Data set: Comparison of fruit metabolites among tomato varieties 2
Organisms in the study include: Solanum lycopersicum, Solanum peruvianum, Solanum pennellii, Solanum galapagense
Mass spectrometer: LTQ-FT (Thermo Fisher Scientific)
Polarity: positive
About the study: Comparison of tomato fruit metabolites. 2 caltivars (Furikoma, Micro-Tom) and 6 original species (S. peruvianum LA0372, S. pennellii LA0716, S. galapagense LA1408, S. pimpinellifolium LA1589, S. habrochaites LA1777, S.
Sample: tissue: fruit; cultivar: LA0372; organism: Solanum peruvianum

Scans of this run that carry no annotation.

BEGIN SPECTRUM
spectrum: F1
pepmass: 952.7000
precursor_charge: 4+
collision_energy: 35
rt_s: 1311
   mass/charge      Intensity
=============================
      1232.108            100
       924.310             36
      1194.490             24
      1226.145             22
      1231.427             21
       919.919             20
       915.699             13
      1193.677             11
      1198.828             10
       917.273             10
      1160.638              7
       912.745              6
      1188.486              5
      1233.052              5
      1150.830              5
      1221.840              4
      1235.768              4
      1156.282              4
      1182.720              4
      1187.304              3
      1220.124              3
       895.930              3
END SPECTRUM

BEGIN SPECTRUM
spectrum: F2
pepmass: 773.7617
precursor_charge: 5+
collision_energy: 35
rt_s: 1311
   mass/charge      Intensity
=============================
       924.759            100
       934.036             98
       938.416             38
       929.583             26
       905.827             15
      1194.222             13
       895.817             11
       925.683             10
       930.257              8
       747.473              7
       743.940              6
       910.239              6
       899.292              5
       939.150              5
       937.759              5
       891.624              4
       920.446              4
      1193.222              4
       927.169              4
       901.196              4
       741.839              4
      1156.480              4
END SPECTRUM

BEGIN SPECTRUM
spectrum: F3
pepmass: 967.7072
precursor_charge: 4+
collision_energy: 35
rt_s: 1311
   mass/charge      Intensity
=============================
      1251.419            100
      1250.729             84
       934.025             46
       938.482             46
      1233.063             41
      1232.312             26
      1213.878             25
      1213.080             23
      1194.024             23
      1194.696             22
      1245.091             20
       929.814             20
      1245.958             13
      1198.644             12
       931.901             12
       925.284             12
      1239.572             11
       939.118             11
       934.767             11
      1188.603             10
       891.684              8
      1207.461              8
END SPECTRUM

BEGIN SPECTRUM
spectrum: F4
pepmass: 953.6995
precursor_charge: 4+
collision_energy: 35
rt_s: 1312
   mass/charge      Intensity
=============================
      1232.039            100
      1232.786             62
       924.487             49
      1194.290             28
      1226.411             26
       920.145             23
      1195.040             20
      1188.573             12
      1227.424             11
      1199.391             11
      1156.623             10
       917.410             10
       915.841             10
       913.272              8
       925.218              7
       908.763              7
      1160.691              7
      1221.944              6
      1189.201              6
      1236.067              5
      1183.407              5
       896.293              5
END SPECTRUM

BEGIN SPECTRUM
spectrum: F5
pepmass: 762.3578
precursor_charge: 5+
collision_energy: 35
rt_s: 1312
   mass/charge      Intensity
=============================
       924.584            100
       919.883             39
       896.028             21
       923.835             20
       915.620             15
      1160.561             15
       891.539             11
       899.648             10
       912.878             10
       917.331              9
      1194.721              9
       739.660              9
       927.221              8
      1194.095              8
      1188.406              7
       732.712              7
      1197.475              7
       898.665              6
      1154.994              5
      1156.473              5
       733.931              5
       911.438              5
END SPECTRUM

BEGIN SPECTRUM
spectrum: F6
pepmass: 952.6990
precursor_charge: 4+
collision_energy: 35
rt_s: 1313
   mass/charge      Intensity
=============================
      1231.750            100
      1232.404             88
       924.259             48
      1225.982             33
      1194.644             31
      1193.843             28
       919.866             22
       915.526             19
      1199.196             16
      1188.293             13
      1198.509             13
      1235.701             12
      1226.822             12
       917.229             11
       896.290             10
      1160.527             10
       925.349              7
      1189.175              6
       908.828              6
      1173.709              5
       913.196              5
      1182.822              5
END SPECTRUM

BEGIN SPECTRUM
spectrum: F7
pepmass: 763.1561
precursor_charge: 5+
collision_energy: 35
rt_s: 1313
   mass/charge      Intensity
=============================
       924.240            100
       925.066             37
       919.762             36
       896.136             30
       920.465             21
       915.660             20
      1194.455             18
       899.972             16
       917.242             16
       926.927             15
       927.749             15
      1160.982             14
       891.635             12
       912.929             12
       899.177             12
       733.889             11
      1160.006              9
       736.355              8
       739.722              8
      1155.231              7
       913.792              7
       908.336              6
END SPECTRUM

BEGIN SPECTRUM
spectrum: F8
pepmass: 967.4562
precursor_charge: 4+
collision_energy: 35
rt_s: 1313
   mass/charge      Intensity
=============================
      1251.414            100
      1250.642             55
       938.501             45
       934.065             41
      1213.334             33
      1232.440             26
      1244.910             25
      1233.051             22
      1194.580             20
      1245.619             19
       929.705             18
      1193.970             12
      1239.316             11
      1175.797             10
       925.234             10
      1199.096              9
      1226.614              8
       927.142              8
      1207.850              8
       931.709              7
      1192.977              7
      1188.604              7
END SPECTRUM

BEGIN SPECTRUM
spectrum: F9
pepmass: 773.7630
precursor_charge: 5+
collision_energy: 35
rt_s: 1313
   mass/charge      Intensity
=============================
       933.971            100
       924.773             87
       938.498             45
       929.966             18
      1194.189             13
       747.340             11
       905.697             10
       929.257              9
       925.957              7
       895.998              6
       741.698              5
       909.760              5
       926.850              5
      1187.860              4
       922.606              4
       750.947              4
       743.855              4
       941.641              3
       931.715              3
      1156.406              3
       935.230              3
       920.070              3
END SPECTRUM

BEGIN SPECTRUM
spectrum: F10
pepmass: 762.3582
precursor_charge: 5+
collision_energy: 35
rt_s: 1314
   mass/charge      Intensity
=============================
       919.978            100
       924.713             95
       924.096             90
      1160.422             43
       895.952             37
       915.599             35
       917.450             27
       927.198             27
       899.342             27
       891.493             25
      1197.630             22
      1194.771             21
      1194.088             15
       911.428             13
       912.458             12
       904.512             12
       913.254             11
      1154.370             10
      1180.181              9
      1128.355              8
      1177.108              8
      1188.471              8
END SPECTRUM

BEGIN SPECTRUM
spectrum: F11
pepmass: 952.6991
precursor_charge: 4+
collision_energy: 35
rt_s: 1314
   mass/charge      Intensity
=============================
      1231.717            100
      1232.325             73
       924.250             61
       919.952             31
      1194.607             31
      1226.111             29
      1193.727             16
      1198.916             15
      1160.712             12
       915.546             12
      1188.288              8
      1189.000              8
      1220.637              7
      1226.923              6
      1150.999              6
       908.837              6
       917.553              5
      1221.990              4
       896.226              4
       916.952              4
      1118.633              4
      1171.625              4
END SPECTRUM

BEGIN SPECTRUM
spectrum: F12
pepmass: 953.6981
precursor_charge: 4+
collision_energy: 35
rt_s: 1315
   mass/charge      Intensity
=============================
      1232.432            100
      1231.771             76
       924.376             66
       919.952             40
      1226.193             30
      1194.252             25
      1195.308             19
       917.264             17
      1188.719             14
      1160.891             12
       915.594             12
      1199.069             11
      1233.247             11
       920.740             10
       918.113              9
       916.364              9
      1227.102              8
      1199.814              7
      1155.049              7
      1197.890              7
      1180.323              6
       891.856              5
END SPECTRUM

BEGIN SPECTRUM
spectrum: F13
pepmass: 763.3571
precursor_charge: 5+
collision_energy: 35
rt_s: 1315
   mass/charge      Intensity
=============================
       924.381            100
       925.031             64
       920.265             60
       899.585             30
       896.432             25
       917.702             24
      1194.265             23
      1160.936             20
       895.634             20
       891.798             17
       921.000             15
       925.727             15
       915.742             14
       927.287             14
       736.572             11
       916.746             10
       909.208              9
      1123.135              9
      1160.218              8
       912.069              7
       871.495              7
       739.990              7
END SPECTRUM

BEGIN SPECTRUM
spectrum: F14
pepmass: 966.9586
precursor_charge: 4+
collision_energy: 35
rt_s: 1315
   mass/charge      Intensity
=============================
      1250.929            100
       938.565             43
      1251.573             35
       934.345             26
      1245.373             25
      1232.913             21
      1213.216             19
      1232.269             17
       929.810             15
      1194.094             11
       933.659             10
      1188.696              9
      1239.754              8
      1207.529              7
       925.549              7
      1199.325              7
       927.070              7
      1244.757              6
      1201.921              6
      1213.895              6
      1198.546              5
      1227.461              5
END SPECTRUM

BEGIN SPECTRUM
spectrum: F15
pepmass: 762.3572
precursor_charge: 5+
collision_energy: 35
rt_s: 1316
   mass/charge      Intensity
=============================
       924.450            100
       919.978             48
       896.029             32
       899.469             20
      1194.531             14
       917.159             14
       915.734             12
      1160.877             11
       927.165             10
       739.822              9
      1198.112              8
       925.576              7
       912.940              7
       736.070              6
      1183.375              6
       891.554              6
      1150.845              6
      1160.164              6
       734.229              5
      1188.295              4
      1180.043              4
       892.178              4
END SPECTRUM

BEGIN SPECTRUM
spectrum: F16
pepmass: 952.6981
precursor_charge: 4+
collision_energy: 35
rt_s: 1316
   mass/charge      Intensity
=============================
      1232.113            100
       924.283             40
      1194.487             26
      1231.379             23
       919.999             20
      1226.409             17
      1160.598             12
      1198.790             10
      1225.737              9
       915.710              8
      1188.544              8
      1156.538              6
      1193.742              6
      1220.370              5
      1199.568              4
       917.489              4
      1236.383              4
      1235.564              4
       895.814              4
       913.041              4
       916.875              4
      1179.387              3
END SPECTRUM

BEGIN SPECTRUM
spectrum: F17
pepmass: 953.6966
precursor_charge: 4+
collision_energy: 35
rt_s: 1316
   mass/charge      Intensity
=============================
      1232.332            100
       924.546             36
       920.019             20
      1226.443             17
      1194.892             16
      1194.095             14
      1198.963             10
       915.790              9
       917.455              6
      1199.669              6
      1160.814              6
      1188.991              6
      1156.873              5
      1231.435              5
      1220.480              5
      1188.319              3
      1227.196              3
      1183.172              3
       892.073              3
       913.747              3
      1161.485              2
       912.896              2
END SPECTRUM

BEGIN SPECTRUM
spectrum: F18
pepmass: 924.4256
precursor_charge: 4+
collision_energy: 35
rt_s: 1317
   mass/charge      Intensity
=============================
      1194.395            100
       896.004             43
      1156.498             19
       891.597             16
      1188.587             12
      1189.188              8
       889.039              6
      1157.237              5
      1151.479              5
      1193.623              4
      1150.694              4
       887.204              4
      1145.200              3
      1182.450              3
       867.712              3
      1183.297              3
      1184.957              2
       880.206              2
      1141.934              2
      1118.761              2
       884.677              2
END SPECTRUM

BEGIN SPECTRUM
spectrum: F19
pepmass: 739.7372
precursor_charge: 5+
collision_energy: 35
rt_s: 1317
   mass/charge      Intensity
=============================
       895.952            100
       891.564             19
       867.659             13
       888.929              7
       887.210              7
       717.188              5
       711.481              4
       880.745              2
       713.357              2
       710.063              2
END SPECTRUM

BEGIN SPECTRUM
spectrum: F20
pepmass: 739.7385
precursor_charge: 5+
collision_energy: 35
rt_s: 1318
   mass/charge      Intensity
=============================
       896.023            100
       891.731             28
       867.880             14
       716.987              7
       888.793              7
       887.295              6
       711.461              4
       713.614              4
       895.389              3
       884.823              3
       863.063              2
      1145.414              2
END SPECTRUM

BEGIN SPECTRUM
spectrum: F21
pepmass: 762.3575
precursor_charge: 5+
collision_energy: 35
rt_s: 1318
   mass/charge      Intensity
=============================
       924.454            100
       920.084             32
       896.341             14
      1160.583             13
       927.358             12
       891.660             11
       895.615              9
       899.323              9
       734.061              9
       899.961              8
       917.048              8
      1198.015              7
      1194.019              7
       913.326              6
       739.616              6
       915.925              5
      1197.399              5
      1194.771              5
      1123.064              4
      1154.574              4
      1188.498              4
      1183.195              3
END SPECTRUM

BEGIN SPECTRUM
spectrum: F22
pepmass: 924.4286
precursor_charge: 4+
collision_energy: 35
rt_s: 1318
   mass/charge      Intensity
=============================
      1194.200            100
       896.052             41
      1194.933             32
      1156.504             25
      1188.760             17
       891.443             10
      1150.468              8
      1188.100              8
       889.035              8
      1151.277              7
       884.674              6
      1157.284              6
       887.296              5
       892.161              5
      1185.081              5
      1182.945              5
       859.164              4
       887.966              4
      1118.716              4
      1180.012              3
      1145.062              3
      1182.266              3
END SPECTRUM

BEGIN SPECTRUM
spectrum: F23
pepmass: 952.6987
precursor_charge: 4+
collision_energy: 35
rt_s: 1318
   mass/charge      Intensity
=============================
      1232.146            100
       924.266             46
      1194.152             38
      1231.382             27
       919.836             26
      1226.650             16
      1225.720             13
       915.692             11
      1199.298             10
      1198.670             10
       917.252             10
      1188.380              9
      1156.656              7
      1194.911              7
      1161.055              7
      1183.169              6
       912.923              6
      1235.680              5
       895.793              4
       891.683              4
      1160.132              4
      1220.748              4
END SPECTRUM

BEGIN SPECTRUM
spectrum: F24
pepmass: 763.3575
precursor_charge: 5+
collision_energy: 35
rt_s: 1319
   mass/charge      Intensity
=============================
       924.783            100
       920.361             43
       924.071             33
       896.032             23
       919.685             17
       927.646             17
       915.657             16
       917.436             15
      1160.363             14
       899.745             13
      1161.194             13
      1194.474             12
       891.797             10
       736.266              9
      1197.628              9
       734.582              7
       913.301              7
       918.161              7
      1155.051              6
       739.802              6
      1195.275              6
       896.921              5
END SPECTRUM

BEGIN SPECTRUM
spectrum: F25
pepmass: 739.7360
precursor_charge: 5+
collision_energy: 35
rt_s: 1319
   mass/charge      Intensity
=============================
       896.060            100
       891.708             20
       867.732             14
       889.180              7
       887.292              5
       717.119              5
       713.732              4
       884.757              4
       863.492              3
       711.640              3
       897.241              3
      1156.615              2
      1145.321              2
END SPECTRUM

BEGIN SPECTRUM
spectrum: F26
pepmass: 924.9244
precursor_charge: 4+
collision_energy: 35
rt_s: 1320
   mass/charge      Intensity
=============================
      1194.359            100
       896.038             43
      1156.672             28
       891.733             18
      1188.348             15
      1193.633             14
      1182.744              7
      1150.564              7
      1189.020              6
      1151.229              5
       887.155              5
       889.053              4
      1195.270              4
      1185.185              4
       896.849              3
      1144.782              3
      1180.091              3
      1139.387              2
       859.087              2
      1142.091              2
      1113.260              2
      1196.254              2
END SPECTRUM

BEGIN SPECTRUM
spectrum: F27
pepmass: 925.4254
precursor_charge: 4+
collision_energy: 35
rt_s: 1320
   mass/charge      Intensity
=============================
      1194.306            100
       896.256             73
      1195.040             63
       891.821             26
      1156.690             26
      1188.532             18
      1189.210             11
      1157.597              8
      1183.313              7
       888.878              6
      1144.767              5
      1185.231              5
       892.736              4
      1146.339              4
      1179.458              4
       868.229              4
      1150.928              4
       887.530              3
      1142.731              3
      1097.072              3
      1113.215              3
      1145.574              3
END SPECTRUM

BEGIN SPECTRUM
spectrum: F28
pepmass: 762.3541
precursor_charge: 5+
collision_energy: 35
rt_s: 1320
   mass/charge      Intensity
=============================
       920.060            100
       924.090             97
       924.737             83
       899.630             34
       915.617             26
      1194.260             26
      1160.730             25
       896.352             22
       891.547             22
       927.187             22
       736.146             17
       895.688             16
       912.951             15
       739.809             14
      1198.156             13
      1197.404             12
       917.178             11
       733.903              9
       730.605              7
       732.801              7
       888.777              7
      1151.313              6
END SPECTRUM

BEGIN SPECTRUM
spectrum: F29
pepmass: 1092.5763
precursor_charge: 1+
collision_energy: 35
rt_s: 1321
   mass/charge      Intensity
=============================
      1032.465            100
      1074.553             10
      1014.549              2
END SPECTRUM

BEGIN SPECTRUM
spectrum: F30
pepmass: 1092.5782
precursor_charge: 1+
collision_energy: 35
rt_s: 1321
   mass/charge      Intensity
=============================
      1032.429            100
      1074.549             10
      1014.508              2
END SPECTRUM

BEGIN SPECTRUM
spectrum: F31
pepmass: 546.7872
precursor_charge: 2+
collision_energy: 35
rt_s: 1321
   mass/charge      Intensity
=============================
       255.277            100
       528.429             50
       435.018             44
       500.548             35
       790.141             22
       537.583             20
       313.311             16
       641.958             15
       384.427             15
       498.407             15
       415.450             14
       295.063             14
       359.244             14
       766.966             13
       432.193             12
       464.931             10
       385.609              9
       369.390              9
       510.765              9
       236.424              9
       171.205              9
       383.028              8
END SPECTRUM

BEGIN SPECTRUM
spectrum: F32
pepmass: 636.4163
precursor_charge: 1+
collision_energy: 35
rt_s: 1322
   mass/charge      Intensity
=============================
       576.354            100
       547.336              9
       618.432              4
       435.333              3
END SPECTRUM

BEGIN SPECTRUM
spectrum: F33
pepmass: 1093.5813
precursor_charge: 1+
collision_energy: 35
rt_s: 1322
   mass/charge      Intensity
=============================
      1033.444            100
      1075.621              8
END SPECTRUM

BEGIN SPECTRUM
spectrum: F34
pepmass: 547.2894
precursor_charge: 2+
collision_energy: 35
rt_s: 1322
   mass/charge      Intensity
=============================
       255.253            100
       435.276             98
       273.248             28
       529.400             14
       507.799              6
       412.514              5
       489.944              5
       161.180              5
       173.140              4
       767.971              4
       306.413              4
       468.280              4
       359.308              4
       487.137              4
       363.097              4
       211.255              4
       417.051              3
       293.049              3
       158.667              3
       285.698              3
       337.064              3
       370.055              3
END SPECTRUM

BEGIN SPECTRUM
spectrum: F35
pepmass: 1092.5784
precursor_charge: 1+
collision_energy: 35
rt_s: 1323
   mass/charge      Intensity
=============================
      1032.450            100
      1074.475              8
      1014.471              2
END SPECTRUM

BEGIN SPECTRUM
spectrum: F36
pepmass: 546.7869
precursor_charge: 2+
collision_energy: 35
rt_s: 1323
   mass/charge      Intensity
=============================
       255.159            100
       435.338             89
       497.428             78
       528.350             77
       273.292             55
       533.133             52
       529.252             45
       767.296             43
       472.335             41
       510.328             40
       384.351             34
       737.052             26
       498.257             26
       414.700             24
       583.173             23
       480.448             23
       396.317             22
       489.805             21
       376.285             20
       225.103             19
       509.621             18
       534.407             18
END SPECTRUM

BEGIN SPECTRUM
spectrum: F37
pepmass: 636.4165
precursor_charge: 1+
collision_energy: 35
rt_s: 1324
   mass/charge      Intensity
=============================
       576.380            100
       547.243             10
       618.454              5
       435.259              3
END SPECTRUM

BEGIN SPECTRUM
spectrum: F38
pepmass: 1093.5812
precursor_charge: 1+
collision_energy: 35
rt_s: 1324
   mass/charge      Intensity
=============================
      1033.524            100
      1032.907             20
      1075.500             10
      1015.518              2
END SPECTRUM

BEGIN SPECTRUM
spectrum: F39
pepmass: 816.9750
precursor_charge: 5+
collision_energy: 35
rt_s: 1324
   mass/charge      Intensity
=============================
       992.487            100
       988.052             88
       978.786             63
       790.703             27
       983.945             14
       983.313             13
       964.025             10
       794.202             10
       959.664              9
       785.229              8
      1265.964              8
       981.445              7
       979.631              7
       787.068              6
       949.870              6
      1266.613              6
       978.126              5
       993.511              5
       945.593              5
       985.459              5
       974.347              5
      1278.822              4
END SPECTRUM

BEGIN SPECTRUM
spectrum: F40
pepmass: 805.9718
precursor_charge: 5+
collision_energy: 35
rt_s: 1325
   mass/charge      Intensity
=============================
       978.355            100
       974.001             29
       950.022             27
       782.791             12
       953.311             10
       945.358              8
       981.482              8
      1232.594              8
       969.550              7
       970.783              7
       777.537              7
       979.268              7
       971.607              6
       779.528              5
       776.111              5
       954.006              4
       965.434              4
       924.417              4
       976.928              4
      1259.791              4
       939.329              3
      1266.482              3
END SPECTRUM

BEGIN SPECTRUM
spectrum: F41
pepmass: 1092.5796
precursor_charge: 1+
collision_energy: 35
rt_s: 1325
   mass/charge      Intensity
=============================
      1032.464            100
      1074.538             10
END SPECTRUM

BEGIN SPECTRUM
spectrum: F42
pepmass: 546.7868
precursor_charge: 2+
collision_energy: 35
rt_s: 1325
   mass/charge      Intensity
=============================
       528.344            100
       534.784             75
       497.556             46
       533.575             45
       509.663             35
       571.290             34
       491.535             33
       767.438             31
       404.662             28
       498.381             27
       680.379             26
       255.129             24
       518.325             23
       472.110             22
       582.846             19
       489.321             18
       484.149             18
       511.022             18
       468.791             17
       735.336             17
       574.648             17
       480.298             17
END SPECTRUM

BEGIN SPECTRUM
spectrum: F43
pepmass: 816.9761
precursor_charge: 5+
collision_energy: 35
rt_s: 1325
   mass/charge      Intensity
=============================
       992.497            100
       988.022             90
       978.804             75
       790.563             32
       983.470             17
       964.169             13
      1266.200             10
       950.010              9
       787.237              8
       794.213              8
       984.107              8
       985.623              6
       954.932              5
       959.532              5
       960.226              4
       785.083              4
      1196.221              3
       988.751              3
       981.169              3
       980.016              3
       788.826              3
       993.411              3
END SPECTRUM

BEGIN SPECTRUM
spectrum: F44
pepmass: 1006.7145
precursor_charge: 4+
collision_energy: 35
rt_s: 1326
   mass/charge      Intensity
=============================
      1304.270            100
       978.361             66
      1298.298             29
      1266.152             24
       974.207             17
      1303.432             15
       969.514             13
       971.136             11
      1266.913             10
      1260.753              9
      1226.036              9
       945.385              9
       967.198              8
      1228.600              7
      1259.851              6
      1232.504              6
      1270.675              6
       971.817              6
       950.190              5
       964.779              5
      1254.106              5
      1222.946              4
END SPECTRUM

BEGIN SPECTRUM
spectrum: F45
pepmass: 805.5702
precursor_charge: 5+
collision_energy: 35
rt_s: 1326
   mass/charge      Intensity
=============================
       978.377            100
       973.955             41
       969.608             15
       782.840             14
       950.104             14
       981.180             10
       777.277             10
       779.331              9
       971.475              9
       953.756              7
       945.847              6
       949.495              6
       945.092              5
       967.066              5
       977.440              5
       941.030              4
       924.550              4
       921.958              4
      1266.133              4
       953.128              4
      1232.928              3
       773.811              3
END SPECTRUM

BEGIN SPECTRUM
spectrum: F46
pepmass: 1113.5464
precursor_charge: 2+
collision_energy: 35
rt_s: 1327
   mass/charge      Intensity
=============================
       885.742            100
       804.585             51
       774.667             47
      1047.795             36
       855.740             28
       966.721             28
       666.326             27
      1032.816             26
       444.370             22
      1044.453             19
      1723.578             18
       504.339             18
      1561.505             15
      1083.748             14
      1722.682             14
       606.440             14
      1560.497             12
      1266.409             11
       744.794              9
      1267.533              9
       667.384              8
      1607.591              8
END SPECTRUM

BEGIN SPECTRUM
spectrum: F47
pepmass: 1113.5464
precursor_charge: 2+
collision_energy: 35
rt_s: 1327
   mass/charge      Intensity
=============================
       885.383            100
       774.494             48
       804.323             48
      1722.544             34
      1032.345             33
      1047.363             30
       504.351             26
      1560.547             25
       966.290             23
       855.286             20
       444.414             19
       666.449             19
      1044.499             19
      1083.344             19
       606.399             17
       744.376             12
      1266.513             12
      1607.607             11
      1428.386              8
       738.333              8
      1500.614              7
      1769.737              6
END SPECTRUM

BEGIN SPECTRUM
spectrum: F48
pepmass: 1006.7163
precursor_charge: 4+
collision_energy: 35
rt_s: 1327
   mass/charge      Intensity
=============================
      1304.107            100
       978.337             70
       973.826             38
      1303.391             29
      1266.676             28
      1265.927             18
      1270.871             17
      1297.742             17
      1294.862             11
      1292.489             10
       971.187             10
      1232.612              9
       974.468              9
      1260.324              9
      1264.353              8
      1259.418              8
      1298.414              8
      1261.034              7
       968.716              6
       967.027              6
       969.392              6
      1216.904              5
END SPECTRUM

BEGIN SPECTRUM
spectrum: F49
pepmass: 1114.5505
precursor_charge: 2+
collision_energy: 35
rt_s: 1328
   mass/charge      Intensity
=============================
       886.069            100
      1047.930             60
       805.009             59
       774.717             45
      1032.953             40
       966.870             38
      1723.456             27
       504.289             26
       885.410             24
       855.727             19
      1083.927             17
       666.301             17
       444.303             16
       804.254             16
      1561.443             15
      1267.402             13
      1560.630             12
      1722.485             12
      1045.418             11
      1044.307             10
       505.421             10
      1266.482             10
END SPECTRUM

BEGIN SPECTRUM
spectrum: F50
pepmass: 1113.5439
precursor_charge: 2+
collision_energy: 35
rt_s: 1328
   mass/charge      Intensity
=============================
       885.706            100
       804.655             49
      1047.628             32
      1032.752             31
       855.724             25
       966.612             22
       774.988             20
       504.328             18
       666.213             13
      1044.414             13
       444.364             13
      1560.525             12
      1266.537             12
       774.329             12
      1083.724             12
      1723.631             12
       606.417              9
      1722.576              9
      1608.691              8
      1561.531              8
      1267.678              7
      1045.415              7
END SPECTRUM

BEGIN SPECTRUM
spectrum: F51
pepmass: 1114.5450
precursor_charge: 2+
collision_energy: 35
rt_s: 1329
   mass/charge      Intensity
=============================
       885.935            100
       804.755             56
      1047.995             31
      1032.808             29
       774.758             27
       966.878             25
      1723.658             16
       504.259             16
       855.763             15
      1267.478             12
       666.406             12
      1561.623             12
       444.425             11
      1560.747             10
      1722.901             10
       606.301              9
      1266.434              9
       667.352              8
      1045.360              8
      1083.783              8
      1608.637              7
       951.950              6
END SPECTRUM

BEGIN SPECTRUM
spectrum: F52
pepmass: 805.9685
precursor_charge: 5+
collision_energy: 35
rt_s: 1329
   mass/charge      Intensity
=============================
       978.348            100
       974.067             28
       950.171             23
       782.836             10
       953.769              8
       953.047              7
      1232.397              6
       777.155              6
       779.456              6
       971.115              5
       775.552              5
       973.450              5
       966.965              4
       981.581              4
      1225.824              4
       921.887              4
       970.014              4
       945.623              4
      1183.147              3
      1259.715              3
       949.440              3
       965.014              3
END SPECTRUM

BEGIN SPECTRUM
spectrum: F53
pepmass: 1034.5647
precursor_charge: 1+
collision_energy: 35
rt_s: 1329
   mass/charge      Intensity
=============================
      1016.554            100
       416.472              7
       902.553              7
       578.526              4
       398.374              4
      1017.538              2
END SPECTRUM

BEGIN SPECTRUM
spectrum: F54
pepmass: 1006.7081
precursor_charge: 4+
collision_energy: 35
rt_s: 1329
   mass/charge      Intensity
=============================
      1304.148            100
       978.324             53
       973.900             27
      1266.603             14
      1265.919             13
       969.502             11
      1259.998             10
      1270.805             10
      1297.793              9
      1298.424              8
       966.869              8
       971.541              7
      1292.128              6
      1303.404              6
      1232.862              6
      1232.139              5
      1253.840              5
       945.522              5
      1260.960              5
      1264.551              4
      1299.123              4
      1254.791              4
END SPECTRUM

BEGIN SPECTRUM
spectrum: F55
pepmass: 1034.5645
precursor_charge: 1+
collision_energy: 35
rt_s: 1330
   mass/charge      Intensity
=============================
      1016.509            100
       416.480              6
       902.506              6
       578.456              5
       398.353              4
       560.366              2
END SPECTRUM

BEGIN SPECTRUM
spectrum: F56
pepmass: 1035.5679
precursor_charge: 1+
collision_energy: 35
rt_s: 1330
   mass/charge      Intensity
=============================
      1017.505            100
       903.566              5
       417.500              4
       579.462              3
       416.375              3
       873.500              2
       398.475              2
       399.474              2
       578.460              2
END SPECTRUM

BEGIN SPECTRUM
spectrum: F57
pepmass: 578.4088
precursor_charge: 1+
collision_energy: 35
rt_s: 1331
   mass/charge      Intensity
=============================
       560.435            100
       255.198             14
       561.397              5
END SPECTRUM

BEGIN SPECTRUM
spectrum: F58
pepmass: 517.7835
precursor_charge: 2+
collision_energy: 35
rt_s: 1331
   mass/charge      Intensity
=============================
       498.985            100
       500.097             44
       358.345             38
       356.965             33
       469.096             29
       355.153             28
       343.077             27
       406.116             27
       322.146             23
       473.313             23
       471.155             21
       318.419             20
       475.262             19
       213.012             18
       396.305             18
       341.053             18
       321.391             17
       457.347             16
       472.407             16
       280.485             16
       174.990             16
       477.303             15
END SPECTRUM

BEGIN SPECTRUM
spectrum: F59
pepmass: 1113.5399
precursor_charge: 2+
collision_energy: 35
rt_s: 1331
   mass/charge      Intensity
=============================
       804.503            100
       885.358             90
      1032.633             54
       885.988             40
       966.591             31
       774.307             27
       666.182             26
       504.374             24
      1047.972             23
       444.289             22
       855.330             20
      1047.311             20
      1560.411             19
       774.931             17
      1083.992             15
       819.376             14
      1722.560             14
       657.669             13
      1044.558             13
      1607.403             12
       546.420             12
       693.563             12
END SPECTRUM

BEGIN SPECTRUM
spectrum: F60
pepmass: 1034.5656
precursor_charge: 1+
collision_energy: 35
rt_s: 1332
   mass/charge      Intensity
=============================
      1016.547            100
       416.416              5
       902.483              4
       578.491              4
       398.422              4
      1017.464              3
       872.458              2
END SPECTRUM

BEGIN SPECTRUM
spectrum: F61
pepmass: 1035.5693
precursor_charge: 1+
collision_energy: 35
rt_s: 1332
   mass/charge      Intensity
=============================
      1017.481            100
       903.525              6
       417.424              4
       416.389              4
       579.448              3
       399.425              2
END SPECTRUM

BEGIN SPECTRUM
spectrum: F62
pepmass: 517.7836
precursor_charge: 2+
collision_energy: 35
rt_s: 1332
   mass/charge      Intensity
=============================
       499.369            100
       503.422             95
       500.317             56
       356.424             39
       494.863             30
       488.273             28
       489.772             26
       381.262             25
       481.227             24
       257.000             22
       179.275             21
       471.325             21
       176.029             19
       269.316             19
       267.352             18
       301.490             17
       329.303             16
       399.531             14
       389.287             14
       416.348             14
       334.894             13
       318.205             12
END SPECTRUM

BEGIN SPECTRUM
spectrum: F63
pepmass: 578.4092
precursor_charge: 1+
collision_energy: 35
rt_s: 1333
   mass/charge      Intensity
=============================
       560.424            100
       255.240             15
       561.338              5
END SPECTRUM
